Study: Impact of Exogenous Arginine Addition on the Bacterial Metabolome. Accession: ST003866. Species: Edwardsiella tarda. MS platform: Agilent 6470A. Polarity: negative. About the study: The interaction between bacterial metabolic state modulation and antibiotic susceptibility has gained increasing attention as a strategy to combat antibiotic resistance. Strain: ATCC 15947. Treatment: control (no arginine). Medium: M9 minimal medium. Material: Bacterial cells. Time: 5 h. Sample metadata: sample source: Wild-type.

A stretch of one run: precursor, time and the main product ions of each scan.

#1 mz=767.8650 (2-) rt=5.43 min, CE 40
{758.8580;999 / 767.8640;763 / 759.3577;556 / 127.0500;179 / 493.2759;143 / 170.0923;112 / 114.0185;110 / 219.9843;109 / 759.8588;101 / 435.2348;91 / 203.0813;76 / 131.0447;70 / 300.0977;63 / 146.0596;62 / 415.1245;61 / 113.0339;61 / 166.0974;60 / 736.8449;58 / 110.0232;55 / 111.0181;52 / 1058.5602;50 / 278.1850;49 / 130.0857;41 / 128.0333;39 / 758.3484;35 / 109.0392;31 / 745.8724;31 / 282.0880;31}

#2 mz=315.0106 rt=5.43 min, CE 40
{116.9950;999 / 221.2585;924 / 210.9823;852 / 171.0054;780 / 191.0122;774 / 94.9938;747 / 221.2334;743 / 182.9865;738 / 179.0326;662 / 147.0056;616 / 230.9883;563 / 315.0125;560 / 164.9966;525 / 247.0238;503 / 75.0077;477 / 144.9890;474 / 116.9274;463 / 135.0447;436 / 110.9744;419 / 166.9936;406 / 257.0722;405 / 186.9992;381 / 162.9998;374 / 112.9845;367 / 128.9953;367 / 252.7654;361 / 247.2128;360 / 142.9917;357}

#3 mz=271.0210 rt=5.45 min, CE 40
{271.0225;999 / 147.0051;966 / 183.9120;868 / 92.9944;768 / 111.0048;674 / 116.9945;606 / 167.0115;597 / 116.9270;573 / 126.9988;544 / 207.0245;541 / 230.9872;512 / 182.9868;472 / 186.9994;444 / 166.9926;420 / 206.9871;377 / 128.9954;374 / 250.9941;363 / 142.9911;356 / 162.9982;324 / 138.9993;322 / 181.8969;313 / 115.9192;306 / 183.0046;302 / 204.9884;281 / 210.9810;280 / 200.9977;280 / 113.0015;257 / 99.9245;255}

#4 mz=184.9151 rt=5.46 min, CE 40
{116.9273;999 / 164.9957;223 / 116.9945;149 / 144.9896;119 / 141.0909;59 / 95.0124;55 / 99.0041;47 / 121.0094;44 / 101.0031;38 / 99.9246;31}

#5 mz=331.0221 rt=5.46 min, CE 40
{219.0947;999 / 331.0256;340 / 207.0077;269 / 187.0012;249 / 163.0168;246 / 178.9923;232 / 159.0055;230 / 143.0106;230 / 182.9864;208 / 246.9983;200 / 128.9955;193 / 267.0271;188 / 148.9168;186 / 92.9276;165 / 198.9999;161 / 112.9840;155 / 138.9997;152 / 111.0045;150 / 206.9880;150 / 152.9953;147 / 202.9946;137 / 94.9930;133}

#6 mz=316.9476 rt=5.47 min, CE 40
{112.9844;999 / 169.0073;168 / 192.9911;153 / 130.0862;142 / 96.9685;121 / 284.9742;118 / 180.9724;109 / 149.0009;106 / 128.9942;102 / 185.1646;95 / 212.9971;93 / 144.9895;88 / 164.9953;81 / 172.9843;72 / 214.9926;61 / 233.0033;54 / 194.9860;48 / 116.0705;46 / 116.9942;43 / 298.9896;43 / 189.0142;42 / 111.0049;40 / 222.9926;39 / 248.9710;37 / 78.9579;33 / 253.0106;33 / 182.9868;32 / 268.9430;31}

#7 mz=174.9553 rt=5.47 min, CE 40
{146.9602;999 / 118.9651;329 / 174.9553;141 / 116.9274;47 / 160.9756;32}

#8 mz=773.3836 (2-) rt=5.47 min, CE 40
{773.3828;999 / 128.0340;127 / 199.0715;77 / 764.3782;71 / 441.2831;64 / 313.2239;53 / 155.0812;50 / 764.8764;47 / 743.3720;44 / 217.9819;34 / 295.2119;33 / 127.0499;30 / 239.1504;29 / 574.2728;26 / 669.3382;22 / 290.1136;21 / 166.0612;20 / 109.0393;20 / 326.1853;19 / 200.1388;18 / 184.0713;18 / 126.0658;17 / 167.0450;17 / 729.3548;16 / 765.3842;13 / 257.1609;13 / 144.0761;12 / 183.1128;12}

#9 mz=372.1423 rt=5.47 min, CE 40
{157.0860;999 / 257.0674;828 / 372.1432;796 / 78.9577;566 / 235.9257;508 / 175.0963;383 / 140.0105;363 / 96.9683;329 / 241.0722;278 / 283.0829;231 / 214.0632;223 / 103.9189;195 / 255.0885;186 / 87.9239;166 / 256.0583;163 / 166.0260;160 / 130.0863;137 / 214.0441;127 / 146.9373;111 / 242.1853;77 / 159.8075;74 / 194.0210;72}

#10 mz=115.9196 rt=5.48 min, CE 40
{115.9198;999 / 99.9246;375}

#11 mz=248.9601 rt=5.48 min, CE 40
{112.9844;999 / 116.9945;89 / 164.9962;89 / 222.9905;71 / 228.9901;68 / 208.9847;64 / 180.9915;59 / 128.9969;54 / 145.0097;51 / 115.9198;49 / 118.9942;46 / 136.9848;45 / 222.0126;43 / 194.9971;43 / 144.9900;42 / 68.9947;42 / 182.9872;41 / 180.9724;34 / 99.0040;34 / 140.9959;33 / 87.0075;33 / 94.9931;32 / 160.9844;32 / 185.0032;31 / 188.9973;31}

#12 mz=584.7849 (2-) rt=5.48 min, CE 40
{584.7846;999 / 88.0391;159 / 258.1203;65 / 95.0237;47 / 311.1724;44 / 127.0502;38 / 130.0608;34 / 495.2935;34 / 159.0765;31 / 569.7800;27 / 165.1025;26 / 96.0077;25 / 200.1400;24 / 144.0768;22 / 253.1672;21 / 240.1084;20 / 128.0344;19 / 181.0602;18 / 575.7817;17 / 382.7002;16 / 240.1348;15 / 201.0980;15 / 115.0861;14 / 270.1093;14 / 576.2806;14 / 766.4146;14 / 222.1239;13 / 293.1604;13}

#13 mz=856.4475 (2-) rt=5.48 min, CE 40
{856.4486;999 / 847.4406;789 / 847.9411;417 / 451.2183;201 / 526.2520;125 / 153.0294;92 / 127.0500;90 / 184.0719;79 / 848.4415;76 / 484.2309;70 / 838.4429;59 / 469.2826;54 / 201.1237;37 / 397.1938;35 / 1243.6682;35 / 355.1725;34 / 607.3158;34 / 166.0609;34 / 194.1040;33 / 226.1552;28 / 220.2178;26 / 268.2029;25 / 281.1231;24 / 187.1200;24 / 152.0818;24}

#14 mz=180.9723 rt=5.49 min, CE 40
{112.9844;999 / 136.9824;277 / 132.9894;207 / 92.9926;176 / 160.9845;149 / 94.9927;117 / 92.9189;88 / 68.9945;78 / 117.0144;74 / 104.9946;70 / 161.0016;69 / 93.0332;68 / 180.9726;65 / 136.9086;60 / 86.9872;45 / 137.0227;36 / 140.9957;36 / 116.9945;31}

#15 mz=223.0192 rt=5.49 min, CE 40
{116.9944;999 / 182.9869;946 / 92.9946;719 / 158.9865;713 / 202.9933;666 / 223.0220;582 / 154.9914;462 / 139.0168;404 / 103.9191;343 / 119.0101;315 / 165.0182;307 / 68.9945;304 / 162.9993;218 / 96.9587;215 / 130.9910;213 / 99.0037;205 / 183.0056;193 / 87.9239;181 / 121.0284;178 / 203.0131;169 / 104.9193;163 / 128.9946;161 / 159.0236;150 / 152.9961;145 / 62.9876;113 / 132.9895;105 / 174.9993;97 / 114.9987;92}

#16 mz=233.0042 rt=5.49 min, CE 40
{233.0046;999 / 83.0490;268 / 165.0182;266 / 212.9973;245 / 121.0284;230 / 192.9914;153 / 172.9847;121 / 164.9964;107 / 144.9895;89 / 116.9943;77 / 164.9264;59 / 81.0335;48 / 129.0147;44 / 166.9921;41 / 145.0074;37 / 136.9315;35 / 104.9945;32 / 204.9901;27 / 101.9234;27 / 128.9947;25 / 125.0011;25 / 169.0079;25 / 149.0219;24 / 193.0104;22 / 99.9244;22 / 127.0388;21 / 100.9246;17 / 86.9875;17}

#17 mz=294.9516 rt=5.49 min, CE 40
{276.9409;999 / 196.9836;926 / 100.9682;716 / 294.9512;627 / 144.9583;551 / 188.9481;418 / 220.8170;185 / 87.9242;175 / 205.9156;163 / 158.9774;141 / 251.9222;126 / 118.9916;117 / 119.8961;115 / 147.0056;106 / 162.9990;105 / 103.9188;99 / 226.9937;99 / 130.9826;98 / 142.9923;97 / 190.9941;70 / 68.9945;69 / 116.9945;68 / 116.9276;64 / 133.8944;63 / 80.9638;62 / 96.9589;60 / 186.9990;60 / 191.0121;57}

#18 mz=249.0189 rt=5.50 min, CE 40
{112.9844;999 / 164.9958;105 / 116.9944;96 / 222.9919;64 / 208.9857;60 / 228.9887;57 / 181.0470;56 / 194.9963;52 / 128.9960;49 / 145.0093;48 / 136.9840;46 / 188.9967;45 / 185.0019;43 / 118.9939;42 / 229.0114;41 / 144.9892;40 / 101.0194;37 / 180.9903;37 / 115.9194;36 / 94.9926;35 / 185.0218;34 / 178.9943;33 / 81.0134;32 / 68.9944;31 / 182.9866;31 / 249.0185;31 / 92.9944;31 / 209.0044;30}

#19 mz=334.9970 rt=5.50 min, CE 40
{186.9991;999 / 219.8585;881 / 166.9919;784 / 116.9943;646 / 182.9866;639 / 207.0046;487 / 210.9801;448 / 230.9878;430 / 111.0051;425 / 232.9825;420 / 334.9968;397 / 128.9958;332 / 219.8849;320 / 144.9901;308 / 164.9957;304 / 120.9894;293 / 92.9941;286 / 130.9427;259 / 140.9947;253 / 115.9194;235 / 314.9915;231 / 154.9916;219 / 178.9932;215 / 261.8881;210 / 159.0052;180}

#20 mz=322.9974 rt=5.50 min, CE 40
{254.9882;999 / 187.0007;949 / 241.0723;799 / 220.0152;746 / 220.9837;611 / 154.9920;428 / 121.0286;389 / 240.9912;248 / 174.9556;239 / 192.9898;238 / 198.0665;228 / 199.0006;218 / 142.9913;217 / 168.9907;208 / 171.0060;200 / 161.0214;172 / 219.0087;165 / 304.9901;158 / 96.9588;157 / 126.9043;155 / 150.9995;151 / 218.9882;144 / 148.9854;143 / 170.9867;142 / 130.9924;135 / 128.9970;135 / 68.9948;133 / 78.9581;128}

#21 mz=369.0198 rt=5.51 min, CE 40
{219.9144;999 / 178.9919;768 / 130.0863;708 / 172.1050;564 / 219.9404;534 / 247.0011;497 / 94.9934;488 / 226.9929;476 / 206.9870;450 / 171.1015;436 / 164.9261;424 / 238.0828;413 / 249.0990;408 / 216.9897;389 / 351.0105;362 / 224.9976;339 / 154.0867;336 / 267.0070;331 / 68.9941;312 / 198.9980;307 / 142.9911;305 / 170.9863;294 / 176.9965;293 / 350.8910;291 / 152.9956;289 / 211.2276;287 / 78.9578;286 / 71.0934;275}

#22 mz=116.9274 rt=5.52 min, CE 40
{116.9277;999 / 99.9246;171 / 100.9248;16}

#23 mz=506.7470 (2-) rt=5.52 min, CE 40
{497.7420;999 / 88.0392;505 / 217.9733;435 / 451.2192;412 / 498.2426;375 / 506.7456;292 / 526.2538;210 / 184.0714;172 / 127.0500;119 / 153.0287;106 / 110.0232;100 / 544.2630;92 / 96.0078;79 / 484.2329;76 / 167.0447;76 / 166.0609;76 / 194.1036;70 / 355.1724;61 / 187.1182;60 / 397.1987;55 / 201.1227;52 / 869.5432;45 / 314.3282;45 / 78.9578;41 / 147.5836;38 / 152.0823;38 / 98.0231;37}

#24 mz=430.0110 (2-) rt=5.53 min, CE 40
{78.9578;999 / 218.7635;153 / 781.0659;76 / 171.1009;49 / 230.8548;37 / 130.0865;31}

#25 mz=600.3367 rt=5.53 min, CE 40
{600.3381;999 / 556.3106;194 / 212.1038;180 / 130.0862;162 / 143.1176;117 / 115.0865;112 / 151.0864;84 / 440.2140;79 / 169.0971;73 / 96.0077;70 / 98.0236;65 / 200.1398;62 / 187.1087;57 / 195.0768;54 / 299.2065;51 / 113.0338;48 / 78.9576;48 / 127.0498;40 / 194.0928;39 / 343.2005;37 / 423.1870;34 / 449.4589;30 / 590.7933;29 / 320.1072;29 / 182.8159;28 / 350.4296;28 / 155.0814;28 / 309.1205;27}

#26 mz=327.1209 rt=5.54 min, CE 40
{159.1017;999 / 327.1185;294 / 146.9377;177 / 102.9476;137 / 298.1406;117 / 190.9276;108 / 159.0053;107 / 113.0957;102 / 179.0117;98 / 259.0131;95 / 167.0102;85 / 194.9870;78 / 222.9810;76 / 154.9926;73 / 224.7517;65 / 146.9595;61 / 195.0054;59 / 130.0855;56 / 116.0702;54 / 111.0044;53 / 174.9993;52 / 116.9272;52 / 138.9988;51 / 198.9922;51 / 218.9870;49 / 147.0436;49 / 78.9580;48 / 175.0606;48}

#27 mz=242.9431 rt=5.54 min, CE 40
{174.9553;999 / 146.9601;835 / 128.9956;452 / 175.0604;442 / 118.9651;213 / 121.0284;185 / 115.0389;133 / 222.9805;104 / 220.2007;102 / 194.9874;100 / 202.9945;98 / 198.9990;86 / 92.9947;83 / 116.9951;80 / 223.0021;75 / 78.9989;71 / 182.9881;68 / 130.9916;59 / 130.0866;58 / 178.9932;58 / 85.0648;56 / 166.9918;56 / 154.9930;48 / 215.0234;48 / 113.0595;47 / 159.0054;46 / 68.9946;41 / 175.0008;39}

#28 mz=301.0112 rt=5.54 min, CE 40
{89.0232;999 / 197.0026;385 / 170.9870;289 / 176.9958;284 / 128.9947;236 / 92.9944;170 / 156.9899;157 / 217.0093;148 / 164.9263;142 / 229.0326;140 / 221.8846;127 / 157.0108;115 / 282.9848;107 / 149.0012;104 / 108.9895;92 / 183.0269;92 / 260.9786;92 / 198.9811;90 / 121.0288;88 / 104.9947;81 / 240.9912;70 / 146.9865;69 / 142.9912;69 / 132.9893;68 / 180.8999;68 / 164.9962;67 / 237.0172;66 / 169.0081;64}

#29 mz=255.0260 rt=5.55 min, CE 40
{212.0460;999 / 170.9867;646 / 142.9915;363 / 187.0006;290 / 190.9933;267 / 104.9946;236 / 214.9941;190 / 92.9946;164 / 166.9923;127 / 121.0281;125 / 194.9866;120 / 151.0163;117 / 128.9946;96 / 111.0041;71 / 235.0011;66 / 96.9587;65 / 184.0515;64 / 171.0229;59 / 206.9874;51 / 195.0061;49 / 235.0226;48 / 116.9947;47 / 211.0004;47 / 187.0179;45 / 215.0137;44 / 212.0810;42 / 131.0099;37 / 169.0401;34}

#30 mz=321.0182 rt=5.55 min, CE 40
{116.9274;999 / 321.0164;538 / 197.0035;424 / 128.9954;367 / 174.9556;349 / 92.9949;340 / 216.9893;287 / 169.0085;276 / 166.9922;274 / 192.9891;270 / 176.9968;242 / 279.1236;212 / 156.9899;211 / 68.9947;207 / 186.9989;201 / 138.8892;187 / 188.9964;185 / 207.0068;184 / 116.9951;179 / 280.9810;156 / 222.9818;153 / 115.9181;152 / 70.9930;148 / 260.9772;144 / 60.9860;143 / 111.0049;141 / 59.0127;136 / 112.0289;131}

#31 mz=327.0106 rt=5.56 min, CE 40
{159.1017;999 / 220.0422;291 / 159.0055;254 / 146.9375;254 / 190.9281;249 / 102.9476;204 / 298.1425;199 / 130.0864;179 / 179.0115;171 / 182.9892;152 / 111.0046;125 / 242.9869;125 / 175.0000;124 / 154.9934;114 / 147.0450;109 / 78.9578;107 / 128.9958;106 / 167.0108;101 / 194.9868;100 / 223.0020;97 / 156.9900;93 / 183.0053;93 / 218.9870;88 / 202.9933;87 / 113.0961;87 / 259.8591;86 / 236.9493;85 / 241.0725;80}

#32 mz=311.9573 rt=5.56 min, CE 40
{121.0283;999 / 102.9475;965 / 146.9375;943 / 190.9279;579 / 130.0860;273 / 209.9613;242 / 208.9535;193 / 87.9239;157 / 178.9792;108 / 266.9596;105 / 227.9725;99 / 58.9576;90 / 127.0495;87 / 103.9188;87 / 222.9686;73 / 136.0152;72 / 283.8386;55 / 268.1656;49 / 175.9585;43 / 311.9585;43 / 157.1329;42 / 181.0612;41 / 82.0282;36 / 84.0441;35 / 188.9966;34}

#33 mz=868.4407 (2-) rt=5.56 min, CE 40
{868.4402;999 / 859.4321;346 / 859.9319;260 / 184.0717;145 / 128.0340;142 / 718.4159;90 / 127.0499;90 / 272.1362;89 / 166.0612;85 / 298.1764;71 / 860.4277;64 / 585.3743;43 / 167.0453;41 / 254.1251;41 / 209.1290;40 / 241.0930;34 / 850.4337;31 / 1000.4512;30 / 254.1879;28 / 298.1175;22 / 226.1552;21 / 850.9196;21 / 719.4194;20 / 468.2569;19 / 124.0388;18 / 144.0761;17 / 425.2141;17 / 224.0666;16}

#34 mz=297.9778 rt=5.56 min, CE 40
{121.0282;999 / 209.9612;147 / 208.9531;135 / 271.0826;101 / 103.9187;100 / 241.0728;76 / 256.0604;74 / 252.9789;53 / 87.9239;53 / 136.0395;44 / 227.9727;44 / 136.0155;44 / 179.9357;37 / 195.0073;31}

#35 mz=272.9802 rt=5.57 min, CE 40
{92.9945;999 / 208.9835;521 / 142.9914;409 / 228.9897;366 / 232.9838;297 / 169.0080;281 / 149.0010;199 / 252.9865;187 / 128.9948;181 / 180.9889;149 / 204.9894;130 / 189.0147;128 / 166.9917;122 / 116.9941;114 / 185.0020;102 / 255.0509;92 / 233.0051;86 / 140.9942;66 / 253.0151;65 / 188.9962;61 / 212.9973;61 / 205.0092;60 / 164.9960;60 / 170.9865;59 / 209.0199;59 / 184.9843;56 / 227.0235;55 / 115.0745;50}

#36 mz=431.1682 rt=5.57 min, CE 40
{171.1018;999 / 78.9578;829 / 431.1691;339 / 399.1422;306 / 152.9944;216 / 387.2283;72 / 339.0234;35 / 116.9938;35 / 172.1072;34 / 74.9245;32 / 86.0392;32 / 130.0864;32}

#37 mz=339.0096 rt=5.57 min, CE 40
{339.0091;999 / 218.8680;993 / 174.8780;773 / 171.1019;746 / 128.9952;633 / 103.9189;621 / 166.9925;557 / 130.8878;545 / 102.9475;526 / 214.9948;522 / 171.0052;520 / 87.9238;467 / 78.9578;445 / 194.9875;420 / 152.9953;416 / 186.9993;409 / 92.9949;404 / 183.1500;404 / 140.9955;377 / 111.0054;362 / 74.9529;354 / 275.0164;337 / 319.0023;305 / 60.9860;303 / 96.9589;303 / 235.0016;300 / 116.9948;296 / 298.9918;279}

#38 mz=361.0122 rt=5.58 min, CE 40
{361.0122;999 / 188.9955;750 / 216.9902;680 / 140.9951;599 / 257.0069;495 / 121.0283;493 / 236.9952;405 / 209.0025;384 / 224.7681;367 / 168.9900;354 / 116.9940;351 / 176.9959;338 / 173.0017;338 / 166.9935;326 / 217.0110;320 / 194.9866;316 / 144.9908;315 / 115.9196;309 / 226.9969;306 / 238.9948;306 / 149.0240;299 / 224.9983;295 / 94.9937;279 / 128.9956;276 / 149.0013;271 / 206.9842;256 / 92.9940;243}

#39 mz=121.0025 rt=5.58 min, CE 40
{108.0205;999 / 93.0333;834}

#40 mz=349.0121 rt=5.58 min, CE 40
{349.0121;999 / 224.9971;949 / 204.9906;888 / 161.0006;821 / 181.0082;742 / 140.9949;631 / 245.0053;534 / 201.0143;500 / 128.9955;480 / 197.0028;465 / 176.9968;421 / 156.9897;361 / 329.0072;350 / 265.0126;341 / 170.9866;314 / 111.0053;311 / 206.9866;300 / 216.9890;249 / 246.9994;235 / 132.9894;217 / 116.9273;214 / 155.0108;203 / 108.9899;203 / 184.9851;197 / 118.9927;189 / 178.9937;189 / 164.9956;183 / 226.9949;177}

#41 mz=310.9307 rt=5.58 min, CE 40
{174.9552;999 / 146.9600;645 / 121.0281;218 / 102.9474;198 / 207.0067;165 / 146.9374;147 / 190.9275;123 / 118.9651;115 / 166.9935;107 / 186.9998;97 / 242.9428;92 / 227.0138;78 / 163.0166;78 / 143.0105;75 / 138.9990;75 / 208.9535;67 / 159.0052;66 / 178.9924;64 / 154.9935;62 / 270.9814;60 / 116.9270;60 / 118.9926;57 / 226.9918;56 / 194.9875;56 / 128.9947;54 / 103.9188;53 / 156.9891;52 / 96.9588;52}

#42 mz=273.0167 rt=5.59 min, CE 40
{92.9944;999 / 169.0073;623 / 208.9835;547 / 232.9824;437 / 142.9919;428 / 273.0191;374 / 149.0010;350 / 128.9948;315 / 228.9900;273 / 220.2366;266 / 189.0143;233 / 255.0520;217 / 116.9942;216 / 252.9868;214 / 166.9917;182 / 115.0752;176 / 204.9895;162 / 164.9962;132 / 140.9945;130 / 156.9895;123 / 192.9911;119 / 209.0216;118 / 212.9977;117 / 185.0019;114 / 188.9970;104 / 183.1390;101 / 233.0066;97 / 180.9894;95}

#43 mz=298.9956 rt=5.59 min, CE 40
{298.9919;999 / 271.0834;848 / 256.0599;817 / 175.0003;438 / 135.0439;335 / 195.0069;316 / 151.0166;309 / 194.9865;290 / 214.9932;289 / 111.0041;226 / 154.9935;225 / 197.0026;225 / 166.9917;220 / 116.9943;191 / 215.0142;179 / 147.0048;170 / 163.0389;158 / 126.9993;157 / 131.0103;149 / 255.0528;145 / 128.9945;141 / 228.9922;137 / 182.9867;136 / 185.0585;134 / 235.0201;133 / 218.9876;122 / 278.9877;112 / 231.0267;110}

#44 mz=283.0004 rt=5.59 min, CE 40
{283.0005;999 / 194.9872;286 / 179.0111;243 / 222.9809;243 / 159.0051;219 / 262.9942;198 / 242.9864;176 / 265.0723;167 / 166.9917;140 / 128.9945;135 / 199.0175;126 / 178.9913;124 / 138.9986;100 / 214.9927;100 / 198.9807;98 / 154.9912;96 / 170.9855;90 / 115.9190;90 / 240.0653;89 / 111.0037;79 / 132.9891;74 / 142.9914;71 / 104.9942;70 / 92.9942;69 / 96.9587;64 / 241.0714;61 / 156.9903;60 / 255.0879;59}

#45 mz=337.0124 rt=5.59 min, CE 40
{232.9833;999 / 116.9943;919 / 166.9913;802 / 252.9910;602 / 234.9996;415 / 204.9890;369 / 92.9944;327 / 214.9943;308 / 182.9869;297 / 164.9968;294 / 194.9863;274 / 212.9963;260 / 256.9837;246 / 172.8847;240 / 268.8704;233 / 94.9936;218 / 316.9833;216 / 132.9892;206 / 140.9942;206 / 168.9915;205 / 200.8804;197 / 319.0035;187 / 68.9943;182 / 180.9906;175 / 116.9278;173 / 128.9956;167 / 192.9894;167 / 111.0053;164}

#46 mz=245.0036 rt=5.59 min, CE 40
{128.9952;999 / 204.9908;848 / 224.9970;823 / 176.9960;549 / 156.9897;546 / 216.9905;494 / 184.9858;405 / 180.9891;306 / 178.9908;259 / 132.9895;227 / 118.9929;219 / 225.0174;190 / 140.9940;190 / 205.0105;182 / 149.0016;181 / 116.9947;164 / 177.0135;159 / 161.0010;156 / 146.9875;154 / 197.0027;154 / 137.0015;151 / 141.0146;147 / 202.0474;142 / 108.9896;135 / 157.0086;135 / 113.0007;134 / 111.0052;127 / 185.0013;124}

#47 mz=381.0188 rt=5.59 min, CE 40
{362.9541;999 / 152.9945;888 / 183.1020;807 / 381.0194;779 / 184.1053;634 / 193.0091;599 / 173.0012;584 / 346.9216;556 / 344.9415;536 / 188.9958;510 / 78.9579;441 / 224.7696;428 / 236.9973;410 / 270.9226;392 / 314.2097;388 / 219.1281;374 / 216.9914;372 / 219.1653;343 / 361.0118;303 / 96.9586;291 / 257.0054;280 / 161.0024;273 / 363.0005;268 / 116.9948;268 / 224.7480;265 / 166.9927;261 / 178.9932;252 / 213.0139;245}

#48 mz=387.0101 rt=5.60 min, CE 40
{130.0860;999 / 171.1017;867 / 78.9576;478 / 357.2148;450 / 172.1048;402 / 216.9884;348 / 73.0393;345 / 194.9865;323 / 196.0374;304 / 223.0482;262 / 178.9913;255 / 136.8928;254 / 244.9837;220 / 223.0693;217 / 214.9924;194 / 242.9863;191 / 256.2028;185 / 116.0696;183 / 264.9910;179 / 112.9831;172 / 198.9999;170 / 212.9971;151 / 166.9931;146 / 195.0257;142 / 127.1122;140}

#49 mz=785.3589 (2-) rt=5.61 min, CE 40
{785.3706;999 / 776.3546;487 / 369.1776;345 / 511.2039;330 / 127.0499;329 / 776.8578;299 / 448.2313;259 / 1023.4847;252 / 189.0771;218 / 240.1346;171 / 222.1246;144 / 219.2791;142 / 767.3508;115 / 413.2045;104 / 524.3066;101 / 1024.4889;80 / 128.0333;73 / 180.0761;73 / 201.1227;72 / 223.1061;67 / 311.1703;58 / 198.0861;53 / 109.0387;49 / 767.8512;48 / 449.1664;46 / 512.2031;45 / 236.1394;44 / 224.1133;44}

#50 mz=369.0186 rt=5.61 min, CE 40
{172.1051;999 / 171.1015;972 / 78.9577;233 / 178.9915;104 / 216.9888;93 / 206.9864;85 / 267.0066;80 / 196.0375;77 / 264.9900;77 / 246.9994;75 / 140.0102;72 / 244.9836;65 / 167.0314;62 / 116.9944;62 / 226.9938;60 / 128.9939;50 / 204.9898;50 / 219.2722;49 / 351.0096;46 / 176.9962;45 / 224.7627;43 / 94.9937;41 / 92.9943;40 / 215.0526;37 / 240.9895;37 / 232.9820;37 / 284.9958;36 / 164.9268;35}

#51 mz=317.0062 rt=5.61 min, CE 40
{112.9844;999 / 169.0073;213 / 212.9968;185 / 192.9911;178 / 317.0080;166 / 284.9746;156 / 164.9960;150 / 149.0009;143 / 116.9945;113 / 128.9950;113 / 232.9814;101 / 233.0055;91 / 180.9721;87 / 172.9857;82 / 144.9891;81 / 214.9935;74 / 189.0139;71 / 253.0105;59 / 220.7676;58 / 166.9917;57 / 298.9904;53 / 115.9194;51 / 185.0016;49 / 297.0027;47 / 182.9867;47 / 132.9897;45 / 147.0057;45 / 94.9931;44}
